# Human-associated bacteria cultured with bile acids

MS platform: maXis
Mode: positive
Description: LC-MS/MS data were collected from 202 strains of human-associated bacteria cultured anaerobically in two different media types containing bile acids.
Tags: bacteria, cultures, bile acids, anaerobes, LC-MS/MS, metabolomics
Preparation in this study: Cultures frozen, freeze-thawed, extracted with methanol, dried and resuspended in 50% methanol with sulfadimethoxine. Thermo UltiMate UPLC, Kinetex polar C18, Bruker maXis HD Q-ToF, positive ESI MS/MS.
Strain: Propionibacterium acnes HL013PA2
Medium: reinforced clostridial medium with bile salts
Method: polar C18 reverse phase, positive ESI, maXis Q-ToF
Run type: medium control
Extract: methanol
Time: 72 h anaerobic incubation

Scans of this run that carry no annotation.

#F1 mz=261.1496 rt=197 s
40-100%: 120.0633. 10-40%: 121.0657; 188.1295. 0-10%: 86.0761; 91.0375; 103.0333; 105.0504; 113.0201; 114.0260; 119.0557; 131.0634; 132.0629; 143.0610; 170.0892; 174.0924; 216.1309; 244.1246; 261.1527.

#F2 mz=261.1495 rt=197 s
40-100%: 120.0630. 10-40%: 114.0737; 188.1292. 0-10%: 84.0612; 86.0785; 91.0351; 103.0375; 105.0526; 113.0169; 114.0248; 118.0904; 121.0674; 131.0322; 132.0650; 148.0607; 194.9849; 216.1283; 261.1518.

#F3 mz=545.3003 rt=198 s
40-100%: 173.1156; 201.1114; 229.1444; 245.1175; 286.1667; 383.2195. 10-40%: 116.0526; 136.0591; 155.0684; 202.1078; 211.0973; 217.1262; 300.1827; 301.1849; 337.2152; 384.2283; 408.1867; 453.2053.

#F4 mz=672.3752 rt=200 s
40-100%: 197.1158; 296.1870. 10-40%: 129.0875; 169.1176; 171.1388; 244.1198; 297.1957; 298.1957; 324.1332; 344.1753; 367.2629; 377.2515; 389.1306; 395.2605; 444.2116; 583.0261; 587.3410; 669.8148.

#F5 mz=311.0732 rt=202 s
40-100%: 108.0256; 156.0618. 10-40%: 92.0305; 155.9967; 157.0657; 218.0130; 245.0927; 311.0723. 0-10%: 110.0393; 127.0341; 136.0565; 142.0479; 154.0458; 155.0534; 157.9965; 173.0464; 230.0715; 246.0947.

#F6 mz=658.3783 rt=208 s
40-100%: 86.0751; 120.0636; 245.1021. 10-40%: 98.0413; 129.0854; 171.1024; 195.1009; 217.1266; 233.1536; 246.1058; 342.1805; 389.1970; 425.2457; 455.2659; 456.2679; 474.2801; 538.2938; 583.3261.

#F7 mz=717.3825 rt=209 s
40-100%: 245.1030. 10-40%: 86.0749; 116.0564; 120.0636; 129.0829; 187.0619; 200.0936; 200.1268; 227.0967; 263.0870; 341.1957; 382.2124; 413.2459; 475.2113; 481.2917; 508.2739; 571.9877; 583.3207.

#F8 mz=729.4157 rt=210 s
40-100%: 86.0774; 200.1263; 227.0913; 344.1771; 455.2629; 583.3212. 10-40%: 101.0532; 120.0650; 183.0984; 199.0935; 228.1218; 326.1672; 456.2594; 467.2752; 472.2973; 523.2888; 584.3221; 638.3564.

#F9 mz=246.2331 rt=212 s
40-100%: 246.2327. 10-40%: 106.0682; 228.2198. 0-10%: 84.0614; 88.0572; 102.0714; 103.0359; 110.0520; 112.0324; 138.9948; 170.0783; 194.8918; 202.2017; 203.2123; 204.0106; 212.8812; 220.9461; 229.2316.

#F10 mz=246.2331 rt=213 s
40-100%: 246.2322. 10-40%: 88.0563; 106.0702. 0-10%: 84.9387; 86.0754; 89.0580; 102.0718; 132.9092; 148.8844; 154.0551; 160.8860; 184.9062; 200.9313; 202.1977; 205.1056; 216.0159; 228.2248; 229.2224.

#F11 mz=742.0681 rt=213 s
40-100%: 200.1273; 228.1224. 10-40%: 173.1138; 183.1008; 231.0891; 348.1973; 392.6801; 483.2269; 583.3218; 598.2925; 633.6877; 634.3281; 635.0155; 638.3592; 666.0202; 666.3530; 666.6899; 668.0227.

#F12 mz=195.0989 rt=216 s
40-100%: 107.0302; 135.0266. 10-40%: 124.0969; 137.0329; 137.9488; 147.0329; 153.0203. 0-10%: 110.9935; 134.9054; 135.1639; 136.9068; 141.0136; 154.0571; 154.9184; 169.1172; 189.0408; 195.0990.

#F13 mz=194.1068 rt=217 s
40-100%: 107.0310; 135.0284. 10-40%: 132.9116. 0-10%: 98.0431; 109.0568; 114.9275; 122.9684; 125.0175; 131.9114; 134.0455; 134.9771; 136.0344; 144.0184; 146.9219; 150.8808; 150.9522; 152.8794; 194.1057.

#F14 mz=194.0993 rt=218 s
40-100%: 107.0306; 135.0280. 10-40%: 84.9439; 98.0404; 136.0357; 136.9220; 150.0036. 0-10%: 77.0192; 114.8993; 133.9969; 147.0756; 150.8784; 153.0209; 154.9461; 169.1204.

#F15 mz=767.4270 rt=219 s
40-100%: 344.1741; 381.1988; 508.2718; 583.3300. 10-40%: 86.0756; 87.0805; 101.0546; 115.0714; 120.0631; 129.0488; 190.0788; 227.0899; 296.1853; 409.2046; 503.2228; 664.3026; 668.3660; 764.8756.

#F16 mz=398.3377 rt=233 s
40-100%: 398.3347. 10-40%: 147.0984; 194.9183; 240.8312. 0-10%: 132.0629; 133.9543; 146.0395; 149.1200; 201.0282; 224.9257; 226.9551; 229.1451; 298.9644; 320.9251; 342.8528; 365.1260; 381.1685; 392.8460.

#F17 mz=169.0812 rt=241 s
40-100%: 84.9402. 10-40%: 152.9836; 165.0099. 0-10%: 88.9297; 96.9892; 98.0416; 115.9843; 116.9560; 129.9923.

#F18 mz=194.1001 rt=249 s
40-100%: 107.0316; 135.0277. 10-40%: 98.9697; 136.0306. 0-10%: 84.9389; 96.0384; 108.0344; 114.9346; 116.9543; 124.0657; 145.0147; 151.8899; 172.9393; 175.1105; 179.0248; 180.9051.

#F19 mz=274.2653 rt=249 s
40-100%: 274.2649. 10-40%: 88.0561; 106.0685; 256.2554. 0-10%: 84.9407; 85.0815; 89.0588; 102.0724; 107.0684; 117.9827; 212.2279; 214.9060; 230.2367; 239.2439; 257.2563.

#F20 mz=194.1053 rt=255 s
40-100%: 107.0318; 135.0280. 0-10%: 78.0229; 82.9122; 83.9154; 93.0497; 98.0422; 108.0368; 110.0432; 112.9742; 121.0835; 125.0919; 134.9245; 140.9369; 148.1021; 149.0932; 150.0972; 188.9609.

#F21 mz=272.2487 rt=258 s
40-100%: 254.2364. 10-40%: 106.0685; 255.2366; 256.2614. 0-10%: 85.0850; 86.0404; 88.0542; 99.9638; 100.0556; 102.0757; 114.8989; 157.0538; 167.0167; 173.0637; 184.9546; 213.0844; 228.2213; 267.2788.

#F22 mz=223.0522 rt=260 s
40-100%: 190.9862; 207.0199; 209.0000. 10-40%: 84.9414; 99.0892; 123.8956; 132.9962; 147.0529; 151.0052; 166.0285; 191.9915; 208.0282; 209.9997; 210.9986.

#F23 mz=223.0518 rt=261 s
40-100%: 207.0216; 208.9999. 10-40%: 190.9853; 192.9887. 0-10%: 114.9353; 136.0354; 140.0477; 141.9422; 158.8858; 164.9720; 176.0382; 176.9650; 178.8112; 179.2170; 184.9252; 194.9816; 209.9816; 210.0099.

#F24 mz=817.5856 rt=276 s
40-100%: 355.2568; 373.2677. 10-40%: 356.2603; 374.2715. 0-10%: 213.1533; 245.1436; 247.1586; 259.1587; 319.2357; 337.2450; 338.2480; 357.2646; 375.2739; 391.2794.

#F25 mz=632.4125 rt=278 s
40-100%: 355.2570. 10-40%: 356.2605; 373.2684; 431.2720; 447.2372; 465.2484. 0-10%: 245.1464; 337.2467; 357.2666; 374.2708; 410.2563; 429.2281; 432.2778; 437.2724; 448.2404; 449.2865; 466.2499; 483.2591.

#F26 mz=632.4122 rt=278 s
40-100%: 355.2576. 10-40%: 356.2607; 373.2681; 431.2722; 447.2373; 465.2495. 0-10%: 245.1446; 337.2440; 357.2656; 374.2703; 419.2600; 428.2632; 428.7659; 432.2789; 448.2453; 466.2536; 483.2596; 484.2589.

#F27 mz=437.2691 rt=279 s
40-100%: 355.2587; 409.1760. 10-40%: 109.0823; 183.1102; 309.2610; 322.1237; 356.2560; 410.1831; 427.1919; 434.2827; 435.2804. 0-10%: 129.0861; 148.1062; 157.0875; 354.8120; 393.1571; 405.1413; 431.1538.

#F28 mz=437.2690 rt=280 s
40-100%: 355.2568; 356.2641; 409.1783; 434.2807. 10-40%: 176.9730; 245.1436; 309.1163; 407.1766; 407.6617; 410.1821; 427.1917; 428.1992; 435.2845. 0-10%: 81.0472; 161.0795; 383.1938; 389.1497; 425.1687.

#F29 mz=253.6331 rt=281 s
40-100%: 224.1124; 239.1678. 10-40%: 93.0498; 95.0662; 122.9948; 125.0829; 133.0856; 155.0752; 157.0010; 174.0848; 194.0804; 206.0939; 213.1506; 214.0919; 215.1019; 225.1520; 233.1155; 242.1302.

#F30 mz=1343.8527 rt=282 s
40-100%: 431.2730; 839.5681; 840.5718. 10-40%: 841.5731. 0-10%: 432.2765; 433.2729; 449.2831; 450.2850; 842.5787.
